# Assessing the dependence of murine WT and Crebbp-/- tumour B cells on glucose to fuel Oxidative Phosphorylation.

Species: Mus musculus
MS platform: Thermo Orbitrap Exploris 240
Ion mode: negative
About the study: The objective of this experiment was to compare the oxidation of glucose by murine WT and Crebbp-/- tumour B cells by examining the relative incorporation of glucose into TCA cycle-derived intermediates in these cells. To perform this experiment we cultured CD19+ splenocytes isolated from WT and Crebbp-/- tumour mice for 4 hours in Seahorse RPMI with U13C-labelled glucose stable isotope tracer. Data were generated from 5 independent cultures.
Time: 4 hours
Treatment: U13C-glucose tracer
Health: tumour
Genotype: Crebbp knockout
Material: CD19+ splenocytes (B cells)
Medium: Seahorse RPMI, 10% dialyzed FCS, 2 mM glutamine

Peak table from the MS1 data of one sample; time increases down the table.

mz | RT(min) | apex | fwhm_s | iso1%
188.963 | 8.22 | 1.3e5 | 9 | -
129.039 | 8.22 | 1.2e5 | 10 | -
343.995 | 8.22 | 1.1e5 | 7 | -
250.020 | 8.22 | 1.1e5 | 10 | -
258.038 | 8.22 | 1.0e5 | 7 | -
327.997 | 8.22 | 8.5e4 | 11 | -
266.005 | 8.22 | 8.1e4 | 10 | -
359.045 | 8.22 | 7.5e4 | 11 | -
491.108 | 8.22 | 7.1e4 | 7 | -
204.051 | 8.22 | 6.8e4 | 9 | -
317.057 | 8.22 | 6.6e4 | 8 | -
360.144 | 8.22 | 5.8e4 | 10 | -
449.055 | 8.22 | 4.0e4 | 7 | -
214.049 | 8.24 | 2.1e5 | 8 | -
353.028 | 8.24 | 1.5e5 | 10 | 26
243.062 | 8.24 | 6.9e4 | 7 | -
569.225 | 8.24 | 4.8e4 | 9 | -
190.018 | 8.24 | 3.9e4 | 4 | -
168.028 | 8.25 | 6.0e5 | 7 | -
146.050 | 8.25 | 2.7e5 | 6 | -
307.115 | 8.25 | 1.0e5 | 7 | -
252.018 | 8.25 | 6.0e4 | 5 | -
78.959 | 8.27 | 3.6e5 | 10 | -
476.165 | 8.27 | 1.8e5 | 6 | 26
709.235 | 8.27 | 1.2e5 | 6 | 33
247.094 | 8.27 | 7.8e4 | 7 | -
667.183 | 8.27 | 6.9e4 | 5 | -
687.253 | 8.27 | 6.2e4 | 6 | -
184.002 | 8.27 | 5.8e4 | 14 | -
658.178 | 8.27 | 5.3e4 | 5 | -
661.165 | 8.27 | 4.8e4 | 6 | -
441.105 | 8.27 | 4.4e4 | 4 | -
329.112 | 8.28 | 7.1e5 | 6 | 15
132.030 | 8.28 | 6.3e5 | 3 | -
498.147 | 8.28 | 2.7e5 | 5 | 19
540.200 | 8.28 | 1.9e5 | 6 | 22
267.072 | 8.28 | 1.5e5 | 8 | -
489.143 | 8.28 | 1.4e5 | 9 | -
407.089 | 8.28 | 7.4e4 | 6 | -
304.115 | 8.28 | 7.4e4 | 8 | -
520.129 | 8.28 | 6.2e4 | 4 | -
514.111 | 8.28 | 6.1e4 | 5 | -
751.288 | 8.28 | 4.8e4 | 4 | -
294.051 | 8.28 | 4.3e4 | 6 | -
351.094 | 8.30 | 3.3e5 | 6 | 13
659.231 | 8.30 | 1.9e5 | 6 | 35
681.213 | 8.30 | 1.1e5 | 5 | -
562.182 | 8.30 | 7.7e4 | 5 | -
723.266 | 8.31 | 1.1e5 | 6 | -
512.178 | 8.31 | 6.5e4 | 6 | -
373.076 | 8.31 | 4.2e4 | 5 | -
154.062 | 8.31 | 3.9e4 | 7 | -
695.244 | 8.33 | 2.1e5 | 6 | 27
534.160 | 8.33 | 1.7e5 | 6 | -
717.227 | 8.33 | 9.8e4 | 5 | -
367.059 | 8.33 | 6.2e4 | 5 | -
242.944 | 8.33 | 5.9e4 | 4 | -
135.040 | 8.34 | 6.0e5 | 4 | -
88.040 | 8.34 | 5.7e5 | 4 | -
349.120 | 8.34 | 3.3e5 | 8 | 15
449.107 | 8.34 | 2.4e5 | 6 | -
576.213 | 8.34 | 1.6e5 | 6 | 18
461.113 | 8.34 | 1.0e5 | 6 | -
180.952 | 8.34 | 8.1e4 | 8 | -
644.179 | 8.34 | 6.8e4 | 6 | -
878.310 | 8.34 | 5.9e4 | 6 | -
238.016 | 8.34 | 5.6e4 | 6 | -
759.279 | 8.34 | 5.6e4 | 5 | -
632.173 | 8.34 | 5.4e4 | 5 | -
98.974 | 8.34 | 5.4e4 | 11 | -
421.082 | 8.34 | 5.2e4 | 5 | -
136.962 | 8.34 | 4.3e4 | 5 | -
443.102 | 8.34 | 3.9e4 | 5 | -
280.036 | 8.36 | 5.7e5 | 6 | 6
548.191 | 8.36 | 5.0e5 | 5 | 15
427.125 | 8.36 | 4.6e5 | 6 | 15
116.929 | 8.36 | 3.3e5 | 5 | -
122.985 | 8.36 | 2.8e5 | 7 | -
95.962 | 8.36 | 2.0e5 | 8 | -
365.125 | 8.36 | 1.6e5 | 6 | -
731.257 | 8.36 | 1.2e5 | 5 | -
152.012 | 8.36 | 1.1e5 | 7 | -
423.030 | 8.36 | 6.1e4 | 10 | -
123.993 | 8.36 | 5.9e4 | 7 | -
570.173 | 8.36 | 5.7e4 | 5 | -
242.080 | 8.36 | 4.6e4 | 7 | -
610.191 | 8.36 | 4.3e4 | 5 | -
681.228 | 8.37 | 2.6e5 | 5 | 25
183.062 | 8.37 | 2.1e5 | 8 | -
168.043 | 8.37 | 1.5e5 | 9 | -
301.065 | 8.37 | 1.1e5 | 19 | 21
165.058 | 8.37 | 1.1e5 | 21 | -
645.216 | 8.37 | 1.0e5 | 6 | 30
167.035 | 8.37 | 9.4e4 | 8 | -
703.211 | 8.37 | 9.4e4 | 4 | -
864.295 | 8.37 | 7.8e4 | 5 | -
828.282 | 8.37 | 6.0e4 | 5 | -
667.198 | 8.37 | 4.6e4 | 4 | -
132.032 | 8.39 | 3.7e5 | 7 | -
337.078 | 8.39 | 2.8e5 | 16 | 13
520.144 | 8.39 | 1.9e5 | 5 | 22
132.034 | 8.39 | 1.8e5 | 6 | -
709.250 | 8.39 | 1.2e5 | 8 | 34
96.971 | 8.39 | 7.0e4 | 6 | -
132.036 | 8.39 | 6.2e4 | 8 | -
536.109 | 8.39 | 5.3e4 | 5 | -
576.140 | 8.39 | 4.1e4 | 5 | -
228.064 | 8.39 | 3.8e4 | 8 | -
814.266 | 8.40 | 1.8e5 | 5 | 44
136.043 | 8.40 | 8.5e4 | 5 | -
836.248 | 8.40 | 6.9e4 | 6 | 46
498.162 | 8.40 | 3.9e4 | 6 | -
631.200 | 8.42 | 5.4e5 | 6 | 33
653.182 | 8.42 | 1.9e5 | 7 | 33
318.106 | 8.42 | 5.2e4 | 7 | -
353.043 | 8.42 | 5.1e4 | 16 | -
132.009 | 8.42 | 4.1e4 | 14 | -
115.004 | 8.44 | 6.2e5 | 18 | 7
448.134 | 8.44 | 4.0e5 | 7 | 22
103.999 | 8.44 | 2.7e5 | 154 | -
526.184 | 8.44 | 1.6e5 | 11 | -
133.027 | 8.44 | 1.2e5 | 10 | -
842.288 | 8.44 | 1.1e5 | 6 | 31
786.220 | 8.44 | 8.6e4 | 6 | 56
764.238 | 8.44 | 8.0e4 | 6 | -
864.270 | 8.44 | 4.9e4 | 6 | -
625.135 | 8.45 | 1.4e5 | 7 | 26
619.118 | 8.45 | 1.2e5 | 7 | 36
265.068 | 8.45 | 1.1e5 | 8 | 17
659.222 | 8.45 | 9.8e4 | 8 | 38
346.128 | 8.45 | 4.6e4 | 9 | -
808.202 | 8.45 | 4.6e4 | 7 | -
451.144 | 8.45 | 4.3e4 | 7 | -
627.142 | 8.45 | 4.1e4 | 5 | -
185.112 | 8.45 | 3.9e4 | 115 | -
114.020 | 8.47 | 2.5e5 | 13 | 10
290.060 | 8.47 | 2.3e5 | 8 | 19
470.116 | 8.47 | 2.3e5 | 7 | 23
436.052 | 8.47 | 2.1e5 | 6 | 28
303.024 | 8.47 | 1.2e5 | 8 | 23
393.074 | 8.47 | 8.9e4 | 11 | -
486.081 | 8.47 | 6.5e4 | 11 | -
603.154 | 8.47 | 6.0e4 | 6 | 51
413.073 | 8.47 | 5.3e4 | 8 | -
737.272 | 8.47 | 5.1e4 | 11 | -
236.004 | 8.47 | 4.4e4 | 12 | -
439.062 | 8.47 | 4.4e4 | 5 | -
303.015 | 8.48 | 1.5e5 | 8 | 22
681.204 | 8.48 | 1.4e5 | 8 | 39
458.034 | 8.48 | 7.9e4 | 6 | -
132.035 | 8.48 | 6.5e4 | 11 | -
514.102 | 8.48 | 4.8e4 | 7 | -
647.140 | 8.48 | 4.4e4 | 6 | -
527.187 | 8.48 | 4.2e4 | 9 | -
251.989 | 8.48 | 4.1e4 | 12 | -
289.026 | 8.48 | 4.1e4 | 6 | -
88.988 | 8.48 | 4.0e4 | 33 | -
132.027 | 8.50 | 2.1e5 | 11 | -
442.069 | 8.50 | 1.8e5 | 6 | 35
498.137 | 8.50 | 1.6e5 | 7 | 32
309.032 | 8.50 | 1.3e5 | 9 | 22
154.012 | 8.51 | 3.0e5 | 14 | 9
187.988 | 8.51 | 2.0e5 | 15 | -
554.206 | 8.51 | 7.7e4 | 11 | -
520.119 | 8.51 | 7.0e4 | 10 | -
331.014 | 8.51 | 5.0e4 | 7 | -
492.097 | 8.51 | 4.2e4 | 12 | -
461.096 | 8.51 | 4.1e4 | 9 | -
467.163 | 8.51 | 3.9e4 | 8 | -
313.004 | 8.51 | 3.7e4 | 16 | -
334.126 | 8.53 | 4.7e5 | 9 | 13
548.166 | 8.53 | 6.1e4 | 9 | -
159.030 | 8.53 | 3.9e4 | 147 | -
231.955 | 8.54 | 3.9e5 | 6 | -
143.976 | 8.54 | 1.4e5 | 6 | -
383.973 | 8.54 | 1.1e5 | 12 | -
324.997 | 8.54 | 6.6e4 | 10 | -
169.986 | 8.56 | 3.8e4 | 17 | -
365.100 | 8.57 | 1.6e5 | 15 | 22
194.005 | 8.57 | 1.2e5 | 16 | -
173.009 | 8.57 | 1.0e5 | 7 | -
227.980 | 8.57 | 8.4e4 | 13 | -
306.070 | 8.57 | 4.4e4 | 11 | -
170.997 | 8.59 | 6.7e5 | 11 | -
328.058 | 8.59 | 8.1e4 | 25 | -
305.995 | 8.60 | 1.7e5 | 26 | -
177.040 | 8.60 | 4.9e4 | 63 | -
267.049 | 8.62 | 5.2e4 | 8 | -
343.056 | 8.62 | 4.8e4 | 13 | -
259.976 | 8.62 | 3.8e4 | 14 | -
276.932 | 8.64 | 7.9e4 | 25 | -
171.006 | 8.65 | 9.4e4 | 8 | -
174.016 | 8.65 | 4.9e4 | 9 | -
95.980 | 8.67 | 2.1e5 | 145 | -
100.986 | 8.67 | 1.2e5 | 35 | -
258.921 | 8.67 | 6.4e4 | 26 | -
181.014 | 8.67 | 5.5e4 | 44 | -
116.929 | 8.68 | 5.6e5 | 15 | -
96.977 | 8.68 | 1.4e5 | 146 | -
164.035 | 8.68 | 3.8e4 | 35 | -
76.970 | 8.70 | 4.3e5 | 54 | -
487.100 | 8.70 | 9.5e4 | 9 | -
558.065 | 8.70 | 5.9e4 | 9 | -
563.081 | 8.70 | 4.7e4 | 11 | -
286.014 | 8.70 | 3.9e4 | 22 | -
166.015 | 8.72 | 6.5e5 | 9 | 8
122.025 | 8.72 | 2.3e5 | 9 | -
173.957 | 8.72 | 2.1e5 | 19 | 19
250.037 | 8.72 | 1.0e5 | 25 | -
240.022 | 8.72 | 7.3e4 | 25 | -
272.883 | 8.73 | 7.3e5 | 7 | -
195.906 | 8.73 | 6.5e5 | 7 | -
232.925 | 8.73 | 3.1e5 | 18 | -
192.911 | 8.73 | 2.3e5 | 7 | -
235.954 | 8.73 | 9.6e4 | 22 | -
310.902 | 8.73 | 6.4e4 | 17 | -
233.924 | 8.73 | 5.7e4 | 15 | -
292.891 | 8.73 | 4.9e4 | 20 | -
366.035 | 8.73 | 3.7e4 | 13 | -
206.047 | 8.75 | 2.8e5 | 26 | -
429.058 | 8.75 | 2.2e5 | 8 | 14
122.968 | 8.75 | 7.0e4 | 25 | -
290.029 | 8.75 | 5.9e4 | 24 | -
434.075 | 8.75 | 5.6e4 | 8 | -
154.947 | 8.77 | 3.9e5 | 19 | -
323.029 | 8.77 | 3.3e5 | 10 | 10
174.955 | 8.77 | 1.4e5 | 19 | -
377.142 | 8.77 | 1.3e5 | 26 | -
229.083 | 8.77 | 1.2e5 | 9 | -
134.047 | 8.77 | 1.2e5 | 22 | -
343.063 | 8.77 | 1.1e5 | 18 | -
198.954 | 8.77 | 8.2e4 | 30 | -
355.098 | 8.77 | 6.6e4 | 24 | -
312.011 | 8.77 | 6.4e4 | 21 | -
313.931 | 8.77 | 5.6e4 | 21 | -
298.914 | 8.77 | 4.5e4 | 24 | -
228.932 | 8.77 | 4.5e4 | 20 | -
328.045 | 8.78 | 2.6e5 | 10 | 13
155.947 | 8.78 | 4.4e4 | 16 | -
188.939 | 8.78 | 4.3e4 | 23 | -
328.925 | 8.78 | 3.8e4 | 24 | -
195.906 | 8.80 | 6.2e5 | 4 | -
272.883 | 8.80 | 5.3e5 | 4 | -
117.929 | 8.80 | 2.7e5 | 8 | -
253.050 | 8.80 | 1.6e5 | 9 | -
203.067 | 8.80 | 8.8e4 | 14 | -
196.903 | 8.80 | 8.7e4 | 27 | -
165.058 | 8.80 | 8.5e4 | 6 | -
258.038 | 8.80 | 8.3e4 | 8 | -
222.915 | 8.81 | 1.1e5 | 23 | -
299.066 | 8.81 | 8.1e4 | 8 | 30
208.935 | 8.81 | 6.7e4 | 21 | -
266.038 | 8.81 | 6.5e4 | 25 | -
154.062 | 8.81 | 5.3e4 | 18 | -
170.997 | 8.83 | 7.6e5 | 15 | -
318.061 | 8.83 | 1.2e5 | 8 | 32
156.943 | 8.83 | 1.2e5 | 27 | -
239.017 | 8.83 | 9.9e4 | 12 | -
628.057 | 8.83 | 9.7e4 | 8 | -
272.019 | 8.83 | 8.8e4 | 24 | -
305.544 | 8.83 | 8.6e4 | 8 | -
336.898 | 8.83 | 7.8e4 | 24 | -
308.052 | 8.83 | 7.1e4 | 7 | -
461.160 | 8.83 | 4.1e4 | 40 | -
172.993 | 8.83 | 4.0e4 | 42 | -
650.039 | 8.83 | 3.9e4 | 9 | -
150.040 | 8.83 | 3.9e4 | 9 | -
80.012 | 8.83 | 3.8e4 | 98 | -
634.077 | 8.84 | 1.4e5 | 8 | 27
411.089 | 8.84 | 5.5e4 | 19 | -
606.074 | 8.86 | 6.4e5 | 9 | 20
192.911 | 8.86 | 1.5e5 | 8 | -
616.108 | 8.86 | 1.5e5 | 9 | -
251.004 | 8.86 | 1.3e5 | 8 | -
639.093 | 8.86 | 1.2e5 | 8 | -
633.073 | 8.86 | 8.1e4 | 8 | -
302.533 | 8.86 | 5.4e4 | 8 | -
406.902 | 8.86 | 5.3e4 | 21 | -
611.091 | 8.88 | 4.7e5 | 9 | -
609.085 | 8.88 | 1.5e5 | 9 | 48
210.029 | 8.88 | 8.4e4 | 7 | -
162.960 | 8.88 | 5.4e4 | 23 | -
328.981 | 8.88 | 5.2e4 | 9 | -
232.010 | 8.88 | 4.2e4 | 6 | -
249.978 | 8.89 | 4.9e4 | 7 | -
78.919 | 8.89 | 4.0e4 | 40 | -
170.997 | 8.91 | 7.4e5 | 14 | 7
90.971 | 8.91 | 3.6e5 | 40 | -
106.041 | 8.91 | 9.9e4 | 7 | -
243.028 | 8.91 | 7.1e4 | 7 | -
174.947 | 8.91 | 5.5e4 | 26 | -
262.907 | 8.91 | 4.2e4 | 20 | -
239.034 | 8.92 | 5.3e5 | 7 | 6
147.019 | 8.92 | 8.6e4 | 10 | -
642.127 | 8.92 | 6.6e4 | 7 | 46
249.048 | 8.92 | 6.3e4 | 7 | -
312.972 | 8.92 | 5.4e4 | 14 | -
193.014 | 8.92 | 4.3e4 | 39 | -
475.003 | 8.92 | 3.9e4 | 6 | -
503.961 | 8.92 | 3.9e4 | 8 | -
448.004 | 8.94 | 3.8e5 | 7 | 15
453.021 | 8.94 | 1.8e5 | 7 | 32
503.999 | 8.94 | 1.1e5 | 9 | -
659.092 | 8.94 | 9.7e4 | 6 | -
469.986 | 8.94 | 9.3e4 | 7 | -
664.109 | 8.94 | 4.4e4 | 8 | -
272.883 | 8.95 | 7.0e5 | 3 | -
195.906 | 8.95 | 7.0e5 | 3 | -
117.929 | 8.95 | 3.3e5 | 3 | -
192.911 | 8.95 | 1.9e5 | 3 | -
273.883 | 8.95 | 1.4e5 | 5 | -
637.110 | 8.95 | 1.2e5 | 7 | -
350.860 | 8.95 | 1.2e5 | 5 | -
463.969 | 8.95 | 7.3e4 | 7 | -
103.031 | 8.95 | 4.9e4 | 6 | -
509.016 | 8.97 | 5.8e4 | 7 | -
344.977 | 8.97 | 4.4e4 | 11 | -
430.036 | 8.98 | 1.7e5 | 15 | -
165.058 | 8.98 | 8.8e4 | 8 | -
594.040 | 8.98 | 8.4e4 | 5 | -
778.129 | 8.98 | 4.9e4 | 5 | -
200.033 | 8.98 | 4.7e4 | 7 | -
396.956 | 8.98 | 4.6e4 | 8 | -
267.958 | 8.98 | 3.9e4 | 4 | -
179.056 | 9.00 | 2.2e5 | 9 | -
589.023 | 9.00 | 1.5e5 | 7 | -
148.024 | 9.00 | 1.3e5 | 7 | -
329.055 | 9.00 | 1.2e5 | 8 | -
201.986 | 9.00 | 1.2e5 | 7 | -
235.962 | 9.00 | 1.0e5 | 7 | -
308.015 | 9.00 | 5.7e4 | 5 | -
373.081 | 9.00 | 5.4e4 | 6 | -
466.002 | 9.00 | 5.3e4 | 11 | -
380.990 | 9.00 | 5.0e4 | 7 | -
572.058 | 9.00 | 4.4e4 | 7 | -
195.969 | 9.02 | 1.5e5 | 8 | -
514.101 | 9.02 | 1.3e5 | 8 | -
708.060 | 9.02 | 1.1e5 | 7 | -
567.041 | 9.02 | 8.7e4 | 7 | -
730.043 | 9.02 | 6.5e4 | 6 | -
323.078 | 9.02 | 5.5e4 | 8 | -
241.960 | 9.02 | 4.7e4 | 7 | -
223.994 | 9.02 | 4.0e4 | 7 | -
399.940 | 9.02 | 4.0e4 | 7 | -
347.040 | 9.03 | 1.7e5 | 8 | -
655.120 | 9.03 | 9.7e4 | 7 | -
399.046 | 9.03 | 8.1e4 | 8 | -
320.075 | 9.03 | 8.0e4 | 6 | -
324.995 | 9.03 | 7.4e4 | 7 | -
313.977 | 9.03 | 6.8e4 | 8 | -
849.079 | 9.03 | 6.4e4 | 7 | -
103.004 | 9.03 | 5.4e4 | 24 | -
185.076 | 9.03 | 4.5e4 | 8 | -
485.988 | 9.03 | 4.2e4 | 7 | -
854.096 | 9.03 | 4.0e4 | 6 | -
303.001 | 9.03 | 3.7e4 | 6 | -
492.119 | 9.05 | 2.1e5 | 7 | 11
318.978 | 9.05 | 1.9e5 | 7 | -
161.994 | 9.05 | 1.8e5 | 9 | -
352.056 | 9.05 | 1.4e5 | 8 | 31
607.033 | 9.05 | 1.1e5 | 6 | -
260.089 | 9.05 | 9.6e4 | 8 | -
481.979 | 9.05 | 7.0e4 | 11 | -
796.140 | 9.05 | 4.4e4 | 6 | -
764.017 | 9.05 | 4.0e4 | 4 | -
493.076 | 9.05 | 3.7e4 | 5 | -
444.032 | 9.06 | 6.8e5 | 7 | 8
217.989 | 9.06 | 5.1e5 | 7 | -
704.088 | 9.06 | 4.4e5 | 6 | 11
340.998 | 9.06 | 4.2e5 | 7 | -
422.050 | 9.06 | 4.1e5 | 6 | 6
295.966 | 9.06 | 3.5e5 | 7 | -
563.069 | 9.06 | 3.2e5 | 6 | 10
585.051 | 9.06 | 3.0e5 | 7 | -
845.108 | 9.06 | 2.9e5 | 5 | 17
726.071 | 9.06 | 2.1e5 | 6 | -
459.997 | 9.06 | 1.7e5 | 7 | -
633.138 | 9.06 | 1.4e5 | 7 | -
466.014 | 9.06 | 1.3e5 | 7 | -
867.090 | 9.06 | 1.2e5 | 5 | -
774.157 | 9.06 | 1.1e5 | 7 | -
464.006 | 9.06 | 1.0e5 | 6 | -
601.015 | 9.06 | 1.0e5 | 7 | -
352.103 | 9.06 | 8.3e4 | 8 | -
742.035 | 9.06 | 7.4e4 | 5 | -
748.053 | 9.06 | 7.0e4 | 5 | -
318.987 | 9.06 | 6.4e4 | 7 | -
713.077 | 9.06 | 5.2e4 | 7 | -
201.052 | 9.06 | 5.2e4 | 4 | -
889.072 | 9.06 | 4.3e4 | 4 | -
180.004 | 9.06 | 4.3e4 | 8 | -
488.059 | 9.06 | 4.2e4 | 6 | -
622.997 | 9.06 | 4.1e4 | 6 | -
359.008 | 9.06 | 3.9e4 | 5 | -
239.937 | 9.08 | 2.3e5 | 6 | -
123.946 | 9.08 | 1.3e5 | 4 | -
117.929 | 9.08 | 1.1e5 | 4 | -
192.911 | 9.08 | 1.0e5 | 4 | -
340.960 | 9.08 | 7.6e4 | 7 | -
105.936 | 9.08 | 5.9e4 | 4 | -
